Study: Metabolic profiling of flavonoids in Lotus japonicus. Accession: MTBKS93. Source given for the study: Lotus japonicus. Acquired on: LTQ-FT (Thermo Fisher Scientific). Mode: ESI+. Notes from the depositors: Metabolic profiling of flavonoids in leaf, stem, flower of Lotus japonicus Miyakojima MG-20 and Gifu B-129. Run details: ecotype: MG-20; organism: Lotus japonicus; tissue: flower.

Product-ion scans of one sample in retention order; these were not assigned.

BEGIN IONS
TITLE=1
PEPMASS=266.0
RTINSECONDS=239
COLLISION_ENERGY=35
249.1 100
END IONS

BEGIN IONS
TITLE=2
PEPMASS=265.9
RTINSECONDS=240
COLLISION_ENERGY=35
249.1 100
END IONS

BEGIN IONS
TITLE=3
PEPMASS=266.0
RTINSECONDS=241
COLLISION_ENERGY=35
249.1 100
END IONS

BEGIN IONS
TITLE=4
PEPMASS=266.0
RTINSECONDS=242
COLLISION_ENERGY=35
249.0 100
END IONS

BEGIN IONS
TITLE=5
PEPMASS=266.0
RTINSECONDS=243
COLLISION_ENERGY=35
234.1 5
249.1 100
END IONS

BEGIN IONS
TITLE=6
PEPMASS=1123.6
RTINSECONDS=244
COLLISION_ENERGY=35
994.6 7
995.6 4
1037.7 4
1065.6 100
1066.6 58
1067.6 18
1105.7 22
1106.7 15
1107.7 5
END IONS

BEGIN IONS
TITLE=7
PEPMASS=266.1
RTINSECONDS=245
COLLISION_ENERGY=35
234.1 11
236.2 5
249.0 100
261.1 6
END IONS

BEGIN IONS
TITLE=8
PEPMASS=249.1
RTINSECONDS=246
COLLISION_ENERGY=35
101.0 7
115.1 35
117.1 12
173.0 100
175.1 6
231.0 5
END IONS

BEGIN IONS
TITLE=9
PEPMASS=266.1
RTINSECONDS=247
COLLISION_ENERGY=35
191.1 6
234.1 15
236.2 6
249.1 100
261.1 7
END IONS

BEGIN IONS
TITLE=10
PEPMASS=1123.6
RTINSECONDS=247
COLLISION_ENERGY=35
994.6 8
1065.7 100
1066.6 58
1067.6 16
1105.6 23
1106.7 17
END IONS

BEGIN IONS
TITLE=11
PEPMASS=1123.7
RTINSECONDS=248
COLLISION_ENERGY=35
994.6 7
995.6 6
1037.6 4
1065.7 100
1066.6 58
1067.7 21
1105.6 25
1106.7 14
1107.8 4
END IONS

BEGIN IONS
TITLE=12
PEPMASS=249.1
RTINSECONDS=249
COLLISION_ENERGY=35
101.0 5
115.0 32
117.1 11
173.0 100
174.0 6
175.0 7
231.1 5
END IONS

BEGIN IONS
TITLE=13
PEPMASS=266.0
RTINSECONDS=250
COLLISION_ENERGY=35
191.1 5
234.2 17
236.2 6
249.0 100
261.2 8
END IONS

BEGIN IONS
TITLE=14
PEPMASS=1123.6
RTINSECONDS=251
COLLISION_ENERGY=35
994.6 7
995.6 5
1065.7 100
1066.7 67
1067.7 19
1105.7 26
1106.7 16
1107.7 5
END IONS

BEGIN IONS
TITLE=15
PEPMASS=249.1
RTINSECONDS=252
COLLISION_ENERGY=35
101.1 6
115.0 31
117.0 11
173.0 100
174.2 5
175.0 7
END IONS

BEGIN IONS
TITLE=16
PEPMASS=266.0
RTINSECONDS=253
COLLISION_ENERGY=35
191.2 4
234.1 15
236.1 6
249.1 100
261.1 7
END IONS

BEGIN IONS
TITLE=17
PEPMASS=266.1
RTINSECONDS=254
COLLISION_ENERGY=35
234.1 15
236.1 7
249.1 100
261.2 8
END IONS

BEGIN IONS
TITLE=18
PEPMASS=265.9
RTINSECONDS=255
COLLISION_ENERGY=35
191.1 6
234.1 20
236.2 10
249.0 100
261.1 10
END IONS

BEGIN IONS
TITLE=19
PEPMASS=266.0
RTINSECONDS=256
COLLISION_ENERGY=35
191.1 9
232.2 4
234.2 18
236.2 8
249.1 100
261.2 10
END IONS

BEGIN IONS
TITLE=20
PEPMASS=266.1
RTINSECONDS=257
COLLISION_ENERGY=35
191.1 7
232.2 4
234.2 26
236.1 12
249.0 100
261.1 13
END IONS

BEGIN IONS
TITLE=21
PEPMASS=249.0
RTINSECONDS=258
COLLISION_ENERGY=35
101.1 5
115.0 31
117.1 12
173.0 100
175.0 7
231.0 5
END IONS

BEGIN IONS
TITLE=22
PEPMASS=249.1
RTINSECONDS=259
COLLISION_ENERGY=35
101.0 6
115.0 32
117.1 13
173.0 100
174.0 5
175.0 8
231.1 5
END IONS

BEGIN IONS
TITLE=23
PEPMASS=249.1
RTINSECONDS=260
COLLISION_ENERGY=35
101.0 6
115.0 32
117.0 12
173.0 100
175.1 8
231.1 4
END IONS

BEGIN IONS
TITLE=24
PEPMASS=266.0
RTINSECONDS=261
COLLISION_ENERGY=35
189.1 5
191.1 8
232.2 5
234.2 32
236.2 13
249.1 100
261.1 13
END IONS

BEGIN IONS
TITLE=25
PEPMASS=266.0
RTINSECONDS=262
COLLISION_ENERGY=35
191.1 7
232.1 4
234.2 30
236.2 13
249.0 100
261.0 14
END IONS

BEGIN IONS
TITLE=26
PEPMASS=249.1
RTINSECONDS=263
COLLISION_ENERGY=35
101.0 6
114.9 32
117.1 11
173.0 100
174.2 5
175.1 7
END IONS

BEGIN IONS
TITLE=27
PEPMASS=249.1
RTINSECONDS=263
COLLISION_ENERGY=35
101.0 4
115.0 30
117.1 12
173.0 100
174.1 5
175.0 5
231.0 6
END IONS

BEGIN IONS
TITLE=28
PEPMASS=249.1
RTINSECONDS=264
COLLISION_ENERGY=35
101.1 6
114.9 31
117.1 14
173.0 100
175.1 8
231.0 6
END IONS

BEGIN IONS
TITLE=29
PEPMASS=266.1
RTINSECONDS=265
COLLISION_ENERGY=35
234.1 13
236.2 5
249.1 100
261.1 7
END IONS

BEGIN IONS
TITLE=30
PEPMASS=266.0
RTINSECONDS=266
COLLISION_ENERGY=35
191.2 4
234.2 13
236.2 6
248.5 10
249.1 100
261.1 8
END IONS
